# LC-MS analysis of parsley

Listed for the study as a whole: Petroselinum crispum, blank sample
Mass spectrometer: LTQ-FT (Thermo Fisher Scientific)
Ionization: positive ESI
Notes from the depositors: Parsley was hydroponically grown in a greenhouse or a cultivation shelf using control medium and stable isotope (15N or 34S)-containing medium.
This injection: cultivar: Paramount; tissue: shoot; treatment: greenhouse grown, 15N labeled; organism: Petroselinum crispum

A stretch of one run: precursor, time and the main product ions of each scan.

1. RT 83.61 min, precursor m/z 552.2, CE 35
163.0 [45] 167.0 [26] 297.2 [27] 301.1 [27] 313.2 [33] 339.3 [25] 345.3 [29] 419.2 [26] 461.3 [30] 463.4 [24] 493.5 [28] 505.2 [30] 515.3 [33] 516.3 [32] 523.7 [35] 533.3 [100] 534.4 [96] 535.1 [36]

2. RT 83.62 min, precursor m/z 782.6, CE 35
272.2 [26] 349.3 [29] 379.3 [34] 417.4 [29] 437.3 [38] 443.2 [23] 447.5 [27] 521.3 [67] 522.4 [48] 527.1 [25] 607.4 [26] 619.0 [30] 629.5 [27] 653.5 [47] 722.8 [24] 738.3 [35] 765.4 [100] 768.6 [31]

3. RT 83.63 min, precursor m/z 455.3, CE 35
313.2 [13] 314.3 [10] 315.4 [43] 393.2 [6] 395.1 [5] 411.2 [13] 438.5 [11] 439.3 [100]

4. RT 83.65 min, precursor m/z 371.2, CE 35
131.0 [8] 149.2 [7] 175.1 [10] 204.0 [7] 207.1 [14] 233.1 [7] 257.2 [14] 272.2 [7] 273.2 [28] 283.2 [13] 284.3 [7] 295.0 [7] 299.1 [17] 311.6 [13] 337.3 [29] 354.5 [28] 355.3 [100] 356.1 [10]

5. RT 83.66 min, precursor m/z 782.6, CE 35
293.5 [38] 377.4 [53] 419.1 [37] 502.3 [61] 503.6 [58] 517.3 [47] 519.2 [58] 521.0 [48] 551.1 [41] 581.8 [47] 593.2 [36] 595.4 [50] 621.1 [67] 637.0 [43] 651.1 [100] 697.2 [38] 723.7 [47] 733.3 [40]

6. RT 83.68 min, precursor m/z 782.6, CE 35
253.1 [25] 270.9 [27] 367.2 [31] 404.3 [32] 413.4 [36] 423.4 [23] 503.2 [66] 519.1 [100] 520.2 [30] 523.4 [29] 528.9 [48] 553.4 [32] 567.4 [33] 597.4 [26] 610.0 [49] 611.4 [43] 621.3 [23] 651.0 [47]

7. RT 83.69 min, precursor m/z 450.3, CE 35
199.9 [10] 265.3 [18] 281.2 [14] 307.3 [25] 311.0 [13] 315.0 [20] 319.3 [17] 333.1 [16] 351.3 [15] 361.3 [15] 363.2 [33] 391.3 [66] 393.2 [45] 403.4 [12] 405.5 [33] 415.4 [55] 432.5 [13] 433.8 [100]

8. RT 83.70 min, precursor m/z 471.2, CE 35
217.8 [8] 267.2 [10] 289.0 [9] 295.2 [9] 301.1 [12] 307.2 [100] 309.1 [12] 324.3 [10] 327.2 [14] 340.4 [8] 345.4 [7] 385.1 [15] 407.3 [13] 425.2 [12] 430.0 [35] 452.5 [9] 453.1 [22] 453.7 [8]

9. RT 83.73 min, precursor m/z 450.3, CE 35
252.2 [6] 269.4 [8] 272.4 [6] 293.3 [14] 305.3 [10] 349.4 [12] 359.6 [7] 363.3 [9] 373.4 [10] 381.4 [10] 389.1 [16] 391.3 [22] 393.3 [27] 415.3 [8] 423.3 [6] 432.5 [34] 433.4 [100] 434.1 [54]

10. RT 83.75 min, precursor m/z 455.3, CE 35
291.2 [44] 313.3 [84] 436.6 [12] 437.3 [100]

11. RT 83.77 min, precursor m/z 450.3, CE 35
180.9 [8] 185.1 [12] 224.2 [9] 239.1 [5] 252.2 [11] 261.4 [12] 269.1 [5] 349.1 [6] 363.3 [7] 375.2 [10] 387.3 [5] 391.3 [8] 393.1 [12] 403.2 [5] 415.3 [10] 416.3 [7] 433.3 [54] 434.0 [100]

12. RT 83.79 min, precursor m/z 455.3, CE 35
291.2 [100] 313.4 [71] 393.2 [6] 437.1 [91]

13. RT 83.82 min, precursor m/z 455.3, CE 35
291.2 [100] 313.4 [51] 437.1 [75]

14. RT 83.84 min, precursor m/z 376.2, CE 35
123.0 [15] 133.0 [100] 155.9 [11] 245.7 [14] 247.1 [17] 276.3 [16] 283.0 [12] 291.1 [12] 295.3 [13] 313.5 [16] 320.0 [23] 331.1 [32] 335.4 [15] 341.1 [95] 349.5 [21] 353.2 [12] 358.2 [72] 359.1 [33]

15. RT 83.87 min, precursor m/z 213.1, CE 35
181.0 [100]

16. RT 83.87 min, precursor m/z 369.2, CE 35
165.1 [72] 191.1 [21] 203.3 [9] 205.0 [7] 219.2 [44] 229.2 [30] 231.1 [8] 267.2 [14] 295.3 [6] 309.1 [7] 311.3 [10] 323.3 [11] 327.3 [9] 333.3 [9] 337.3 [6] 340.6 [9] 341.4 [10] 351.2 [100]

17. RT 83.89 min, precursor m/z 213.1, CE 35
181.0 [100]

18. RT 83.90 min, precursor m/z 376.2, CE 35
133.1 [54] 191.1 [31] 197.3 [16] 247.1 [12] 253.1 [23] 272.2 [13] 294.8 [16] 299.2 [37] 313.2 [19] 318.3 [13] 319.2 [40] 320.1 [56] 323.1 [13] 333.2 [14] 341.1 [28] 344.8 [28] 358.2 [100] 367.3 [16]

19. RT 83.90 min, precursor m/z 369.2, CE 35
150.9 [9] 165.1 [67] 173.0 [12] 189.2 [17] 191.1 [33] 219.1 [32] 229.0 [53] 245.2 [13] 257.1 [9] 267.1 [11] 285.2 [10] 295.3 [8] 311.3 [12] 323.1 [20] 327.2 [14] 333.1 [9] 341.4 [16] 351.2 [100]

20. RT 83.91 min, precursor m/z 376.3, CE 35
133.0 [58] 167.0 [12] 209.3 [9] 227.2 [16] 255.4 [13] 264.0 [8] 283.0 [9] 313.2 [15] 317.2 [10] 319.2 [19] 320.2 [20] 327.2 [11] 331.4 [8] 340.4 [30] 341.2 [26] 345.1 [8] 358.3 [100] 359.3 [16]

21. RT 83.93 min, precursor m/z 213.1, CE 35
181.0 [100]

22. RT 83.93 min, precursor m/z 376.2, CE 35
133.1 [100] 208.8 [19] 238.3 [17] 252.8 [19] 255.2 [30] 265.4 [29] 268.2 [20] 291.3 [18] 295.2 [17] 299.2 [28] 312.4 [19] 320.3 [25] 340.5 [45] 341.3 [33] 348.5 [19] 358.2 [68] 359.1 [40] 367.1 [29]

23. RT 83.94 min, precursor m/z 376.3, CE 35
133.1 [100] 226.2 [14] 247.0 [35] 254.2 [12] 295.0 [11] 299.4 [18] 305.3 [27] 313.0 [25] 316.2 [17] 317.6 [17] 320.2 [34] 340.7 [24] 341.3 [47] 348.0 [20] 357.9 [95] 358.9 [90] 367.3 [25] 375.9 [18]

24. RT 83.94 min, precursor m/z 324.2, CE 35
268.1 [100]

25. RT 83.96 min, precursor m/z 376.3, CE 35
133.0 [68] 150.9 [25] 166.3 [18] 192.0 [18] 211.3 [19] 271.2 [36] 293.8 [27] 298.2 [18] 308.5 [20] 317.7 [22] 318.3 [15] 319.6 [15] 320.2 [57] 334.3 [19] 341.2 [100] 358.2 [78] 359.2 [50] 367.4 [49]

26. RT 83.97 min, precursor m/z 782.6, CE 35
253.2 [39] 360.2 [35] 372.3 [67] 477.3 [51] 484.4 [40] 487.0 [46] 510.3 [84] 520.0 [38] 523.2 [93] 555.5 [62] 587.4 [43] 622.3 [96] 652.2 [100] 656.9 [48] 662.8 [52] 724.2 [68] 749.4 [89] 765.8 [86]

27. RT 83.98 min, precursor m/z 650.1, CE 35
233.2 [25] 237.2 [30] 270.9 [52] 406.4 [25] 413.3 [23] 487.3 [27] 509.4 [35] 519.4 [23] 532.7 [22] 556.6 [28] 575.4 [22] 588.8 [42] 590.5 [33] 591.3 [37] 594.7 [36] 617.3 [37] 631.5 [100] 632.6 [23]

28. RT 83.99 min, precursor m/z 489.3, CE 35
196.9 [7] 227.3 [14] 265.2 [8] 271.2 [6] 296.9 [6] 324.3 [7] 325.3 [100] 327.3 [8] 373.1 [6] 377.2 [7] 399.6 [8] 413.5 [6] 415.2 [6] 431.4 [9] 435.2 [6] 453.4 [16] 461.3 [6] 471.3 [63]

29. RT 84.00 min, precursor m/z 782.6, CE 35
243.7 [14] 301.4 [17] 404.3 [17] 408.5 [14] 460.2 [14] 469.5 [21] 502.4 [100] 520.6 [28] 571.1 [30] 576.5 [21] 578.3 [18] 666.7 [23] 720.6 [17] 722.3 [17] 724.9 [15] 747.4 [21] 764.7 [16] 767.3 [17]

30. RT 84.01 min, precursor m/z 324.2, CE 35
268.2 [100]
